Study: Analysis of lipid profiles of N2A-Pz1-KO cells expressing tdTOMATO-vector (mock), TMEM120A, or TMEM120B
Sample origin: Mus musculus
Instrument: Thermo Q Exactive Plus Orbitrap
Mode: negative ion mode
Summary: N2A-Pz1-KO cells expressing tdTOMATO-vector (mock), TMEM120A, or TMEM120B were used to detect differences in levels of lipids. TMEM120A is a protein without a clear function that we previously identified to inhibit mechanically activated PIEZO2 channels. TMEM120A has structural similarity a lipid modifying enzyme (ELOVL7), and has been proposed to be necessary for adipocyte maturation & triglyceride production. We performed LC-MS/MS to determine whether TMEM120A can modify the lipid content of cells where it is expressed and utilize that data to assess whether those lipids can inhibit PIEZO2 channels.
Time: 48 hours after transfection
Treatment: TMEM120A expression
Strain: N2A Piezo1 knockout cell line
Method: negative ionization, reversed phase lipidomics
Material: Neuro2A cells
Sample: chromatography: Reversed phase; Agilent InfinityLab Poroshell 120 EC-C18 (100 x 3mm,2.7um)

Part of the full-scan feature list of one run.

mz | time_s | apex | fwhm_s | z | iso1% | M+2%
445.1868 | 397 | 1.6e6 | 12 | 1 | 28 | 4
447.1343 | 405 | 4.8e5 | 12 | 1 | 23 | 3
239.0597 | 417 | 9.5e5 | 17 | 1 | 7 | -
211.1340 | 423 | 2.1e6 | 12 | 1 | 14 | 1
239.1290 | 432 | 6.6e5 | 19 | 1 | 15 | -
348.2755 | 442 | 4.2e5 | 12 | - | - | -
293.1759 | 443 | 4.7e5 | 18 | 1 | 20 | 3
445.1996 | 461 | 8.7e5 | 12 | 1 | 24 | 4
242.0823 | 467 | 4.5e5 | 32 | 1 | 19 | -
265.1478 | 469 | 1.5e7 | 15 | 1 | 13 | 5
347.1507 | 469 | 5.6e5 | 16 | 1 | 18 | 6
297.1528 | 474 | 1.7e6 | 15 | 1 | 17 | 1
430.8706 | 478 | 1.8e6 | 23 | - | - | -
486.8975 | 478 | 8.6e5 | 23 | - | - | -
488.8946 | 479 | 1.6e6 | 24 | 1 | 13 | -
432.8676 | 479 | 8.1e5 | 23 | 1 | 11 | -
426.8765 | 480 | 1.3e6 | 23 | 1 | 10 | -
492.8885 | 480 | 5.7e5 | 23 | - | - | -
203.0326 | 483 | 4.1e5 | 38 | - | - | -
318.9045 | 483 | 4.5e5 | 24 | 1 | 9 | -
309.1740 | 484 | 4.9e5 | 11 | - | - | -
428.8736 | 485 | 2.3e6 | 23 | - | - | -
490.8915 | 486 | 1.2e6 | 23 | 1 | 13 | -
275.1685 | 488 | 4.6e5 | 6 | - | - | -
279.1634 | 489 | 1.0e6 | 10 | 1 | 14 | -
569.2724 | 491 | 5.8e5 | 29 | 1 | 29 | -
257.1758 | 493 | 1.7e6 | 12 | 1 | 17 | 1
233.1546 | 494 | 1.8e6 | 21 | 1 | 1 | 2
311.1685 | 494 | 5.3e6 | 15 | 1 | 18 | 5
494.2521 | 494 | 1.4e6 | 18 | 1 | 23 | -
277.1808 | 498 | 1.9e6 | 16 | - | - | -
381.2046 | 498 | 4.2e5 | 16 | 1 | 26 | 10
619.2889 | 507 | 5.5e6 | 17 | 1 | 33 | 8
326.1874 | 507 | 4.3e5 | 3 | - | - | -
595.2884 | 508 | 7.1e5 | 19 | 1 | 33 | -
326.1874 | 509 | 6.7e5 | 2 | 1 | 10 | -
544.2674 | 509 | 5.5e5 | 17 | 1 | 30 | -
520.2677 | 510 | 5.9e5 | 18 | 1 | 28 | -
407.2202 | 510 | 5.0e5 | 16 | 1 | 23 | -
568.2679 | 510 | 1.1e6 | 17 | - | - | -
293.1791 | 511 | 1.8e6 | 12 | 1 | 15 | 5
608.3175 | 513 | 5.3e5 | 11 | 1 | 30 | -
526.3145 | 514 | 7.4e6 | 11 | 1 | 26 | 4
325.1840 | 514 | 5.1e6 | 16 | 1 | 21 | 5
424.2467 | 519 | 5.0e5 | 11 | 1 | 22 | -
269.2121 | 520 | 6.6e5 | 49 | - | - | -
571.2883 | 521 | 1.9e6 | 12 | 1 | 30 | 5
295.2276 | 521 | 7.5e5 | 17 | 1 | 20 | -
570.2834 | 523 | 9.5e5 | 18 | - | - | -
496.2677 | 524 | 7.2e5 | 12 | - | - | -
457.2357 | 524 | 4.8e5 | 13 | - | - | -
337.2052 | 524 | 5.6e5 | 11 | - | - | -
653.3009 | 526 | 1.1e6 | 11 | 1 | 36 | 9
552.3299 | 527 | 1.3e7 | 21 | 1 | 28 | 5
546.2831 | 527 | 5.5e5 | 15 | 1 | 32 | -
498.2621 | 527 | 3.8e6 | 11 | 1 | 27 | 5
526.2782 | 527 | 6.4e5 | 25 | - | - | -
634.3334 | 528 | 8.0e5 | 23 | - | - | -
483.2724 | 529 | 1.1e6 | 10 | 1 | 25 | -
307.1947 | 531 | 4.7e5 | 13 | - | - | -
597.3039 | 531 | 1.3e7 | 12 | 1 | 31 | 7
621.3044 | 531 | 2.6e6 | 18 | 1 | 32 | 8
271.2277 | 531 | 6.3e5 | 16 | 1 | 21 | -
679.3087 | 531 | 5.8e5 | 11 | 1 | 27 | 7
250.1447 | 534 | 2.7e6 | 13 | 1 | 17 | 1
474.2623 | 534 | 1.3e6 | 18 | 1 | 27 | -
532.2650 | 534 | 9.0e5 | 12 | - | - | -
450.2623 | 534 | 1.7e7 | 12 | 1 | 23 | 3
522.2832 | 535 | 6.0e6 | 19 | 1 | 26 | -
339.1996 | 536 | 2.7e6 | 17 | 1 | 21 | -
409.2358 | 538 | 3.4e6 | 15 | - | - | -
340.2029 | 538 | 5.7e5 | 7 | - | - | -
540.3300 | 539 | 1.4e6 | 10 | 1 | 24 | 5
217.0029 | 539 | 5.6e5 | 25 | - | - | -
509.2879 | 540 | 3.8e6 | 13 | 1 | 25 | 5
410.2391 | 540 | 7.1e5 | 15 | 1 | 16 | -
572.2992 | 544 | 4.8e5 | 12 | 1 | 33 | -
265.1477 | 545 | 7.0e5 | 33 | - | - | -
578.3460 | 547 | 3.0e6 | 13 | 1 | 32 | 7
602.3457 | 547 | 2.2e6 | 11 | 1 | 35 | 8
626.3461 | 547 | 7.8e5 | 10 | - | - | -
299.2226 | 547 | 6.2e5 | 12 | - | - | -
218.0310 | 550 | 5.5e5 | 40 | - | - | -
583.3248 | 550 | 4.1e5 | 13 | 1 | 32 | 9
435.2515 | 551 | 2.6e6 | 16 | 1 | 23 | -
623.3200 | 551 | 2.5e6 | 19 | 1 | 32 | 7
299.2590 | 552 | 5.2e5 | 15 | - | - | -
249.1495 | 553 | 5.9e5 | 11 | - | - | -
524.2777 | 553 | 1.1e7 | 11 | 1 | 29 | 4
582.2809 | 553 | 1.4e6 | 19 | 1 | 30 | 7
1001.5671 | 553 | 4.6e5 | 8 | 1 | 65 | 23
500.2778 | 554 | 3.6e7 | 11 | 1 | 26 | 4
476.2780 | 554 | 2.1e7 | 12 | 1 | 26 | 4
558.2811 | 554 | 7.6e5 | 13 | - | - | -
977.5673 | 555 | 4.0e5 | 8 | - | - | -
218.0315 | 555 | 4.0e5 | 3 | - | - | -
464.2781 | 558 | 1.4e6 | 10 | 1 | 22 | -
628.3618 | 562 | 7.6e5 | 10 | 1 | 33 | -
636.3491 | 564 | 1.5e6 | 12 | 1 | 30 | 7
1049.6805 | 564 | 6.2e5 | 8 | 1 | 60 | 22
554.3462 | 564 | 3.6e7 | 11 | 1 | 30 | 5
395.2566 | 564 | 1.2e6 | 15 | 1 | 23 | -
540.3301 | 564 | 8.3e5 | 10 | 1 | 28 | 5
480.3092 | 564 | 4.1e5 | 11 | - | - | -
599.3195 | 566 | 1.7e7 | 11 | 1 | 31 | 7
1075.6984 | 566 | 8.7e5 | 8 | 1 | 52 | 20
213.1860 | 566 | 1.1e6 | 10 | - | - | -
604.3612 | 566 | 1.0e6 | 17 | - | - | -
264.1603 | 567 | 1.2e6 | 20 | - | - | -
473.2823 | 568 | 4.6e6 | 12 | 1 | 33 | -
337.2382 | 568 | 4.9e5 | 11 | 1 | 31 | -
305.1946 | 569 | 6.8e5 | 11 | - | - | -
526.2933 | 569 | 1.0e7 | 11 | 1 | 29 | -
524.2988 | 569 | 7.2e6 | 12 | - | - | -
200.1736 | 570 | 1.3e6 | 10 | 1 | 7 | -
281.1732 | 570 | 5.8e5 | 10 | 1 | 17 | -
525.3022 | 571 | 1.9e6 | 13 | - | - | -
452.2780 | 572 | 3.9e6 | 11 | 1 | 22 | -
297.2433 | 573 | 8.6e5 | 27 | 1 | 21 | -
213.1859 | 573 | 7.5e5 | 12 | - | - | -
269.2120 | 573 | 6.3e5 | 12 | - | - | -
973.6298 | 573 | 5.3e5 | 7 | 1 | 58 | 23
502.2933 | 574 | 1.5e7 | 19 | 1 | 28 | 5
584.2963 | 574 | 4.6e5 | 18 | - | - | -
333.2200 | 574 | 4.2e5 | 12 | 1 | 24 | -
625.3356 | 575 | 1.1e6 | 12 | - | - | -
511.3036 | 576 | 1.3e6 | 10 | 1 | 25 | -
489.2771 | 576 | 4.0e5 | 10 | 1 | 40 | -
587.4052 | 577 | 2.8e6 | 12 | 1 | 30 | 7
550.3143 | 577 | 5.4e5 | 18 | - | - | -
1023.6444 | 577 | 4.0e5 | 13 | 1 | 60 | 22
580.3616 | 578 | 4.7e7 | 12 | 1 | 31 | 6
566.3461 | 578 | 1.0e6 | 12 | 1 | 31 | 4
1101.7132 | 578 | 8.6e5 | 9 | 1 | 65 | 24
662.3645 | 580 | 1.7e6 | 11 | 1 | 38 | -
506.3247 | 581 | 4.7e5 | 15 | - | - | -
743.3989 | 581 | 4.7e5 | 9 | 1 | 40 | -
485.3371 | 583 | 1.1e6 | 11 | 1 | 29 | -
490.2933 | 583 | 6.1e5 | 15 | - | - | -
981.5991 | 584 | 4.5e5 | 7 | 1 | 51 | 20
478.2936 | 585 | 8.2e7 | 12 | 1 | 26 | 4
957.5989 | 585 | 1.8e6 | 8 | 1 | 49 | 15
999.6448 | 585 | 1.6e6 | 15 | 1 | 52 | -
585.3403 | 585 | 6.9e5 | 11 | - | - | -
438.2706 | 585 | 4.6e5 | 15 | - | - | -
560.2968 | 586 | 2.5e6 | 16 | 1 | 29 | 6
642.2997 | 586 | 4.5e5 | 19 | - | - | -
437.2672 | 588 | 1.9e6 | 15 | - | - | -
540.3664 | 590 | 1.1e7 | 12 | 1 | 28 | 5
552.3087 | 590 | 4.8e5 | 12 | 1 | 33 | -
959.6507 | 590 | 5.0e5 | 8 | 1 | 56 | -
227.0540 | 591 | 4.2e5 | 88 | 1 | 15 | -
271.2278 | 592 | 4.3e5 | 10 | - | - | -
622.3701 | 592 | 4.8e5 | 14 | 1 | 41 | -
568.3618 | 592 | 4.6e5 | 11 | 1 | 27 | -
614.4038 | 593 | 1.7e6 | 12 | 1 | 32 | 7
436.2832 | 595 | 5.6e5 | 12 | - | - | -
528.3091 | 595 | 5.1e6 | 11 | 1 | 31 | 5
219.0285 | 595 | 4.4e5 | 2 | - | - | -
225.1860 | 596 | 4.7e5 | 19 | - | - | -
387.2751 | 596 | 4.2e5 | 14 | - | - | -
438.2988 | 597 | 3.6e6 | 11 | 1 | 22 | 3
213.1860 | 598 | 7.7e5 | 20 | 1 | 17 | -
211.1340 | 598 | 6.0e5 | 10 | 1 | 15 | -
606.3771 | 599 | 9.9e5 | 18 | 1 | 32 | 6
566.3827 | 601 | 3.7e6 | 12 | 1 | 33 | 5
640.4194 | 603 | 4.6e5 | 12 | - | - | -
504.3092 | 607 | 8.7e6 | 20 | 1 | 28 | -
586.3124 | 607 | 5.7e5 | 13 | - | - | -
463.3276 | 609 | 4.9e5 | 14 | 1 | 29 | -
464.3145 | 610 | 8.8e5 | 12 | 1 | 27 | -
492.3094 | 610 | 4.7e5 | 13 | 1 | 27 | -
695.3131 | 611 | 2.6e6 | 11 | 1 | 39 | -
423.2880 | 611 | 6.3e5 | 15 | - | - | -
299.2015 | 613 | 5.2e5 | 12 | - | - | -
239.2017 | 614 | 9.8e5 | 14 | 1 | 16 | -
437.2908 | 614 | 8.8e5 | 11 | - | - | -
241.2173 | 616 | 2.0e6 | 12 | 1 | 19 | -
664.3802 | 617 | 1.1e6 | 12 | 1 | 34 | 9
217.0347 | 618 | 4.2e5 | 34 | - | - | -
582.3774 | 619 | 1.6e7 | 12 | 1 | 32 | 6
480.3092 | 625 | 9.4e6 | 11 | 1 | 26 | 4
754.4899 | 625 | 1.0e6 | 11 | 1 | 42 | 11
530.3246 | 626 | 1.5e6 | 12 | 1 | 29 | -
608.3927 | 627 | 4.7e6 | 13 | 1 | 34 | 7
218.0311 | 627 | 9.1e5 | 72 | - | - | -
562.3125 | 627 | 5.7e5 | 12 | - | - | -
333.2259 | 627 | 5.1e5 | 11 | 1 | 17 | -
217.0347 | 627 | 4.5e5 | 20 | - | - | -
227.2016 | 629 | 1.6e7 | 11 | 1 | 15 | 1
219.0275 | 629 | 7.0e5 | 66 | - | - | -
309.2046 | 630 | 5.6e5 | 11 | 1 | 22 | -
463.3274 | 631 | 5.7e5 | 12 | 1 | 27 | -
301.2172 | 633 | 3.1e6 | 11 | - | - | -
389.2907 | 634 | 3.4e6 | 11 | 1 | 24 | 3
277.2172 | 635 | 4.0e6 | 13 | 1 | 20 | 2
302.2205 | 635 | 6.4e5 | 11 | - | - | -
506.3249 | 636 | 1.2e7 | 16 | 1 | 29 | 5
780.5053 | 637 | 5.8e5 | 13 | 1 | 46 | 11
588.3279 | 638 | 9.0e5 | 16 | - | - | -
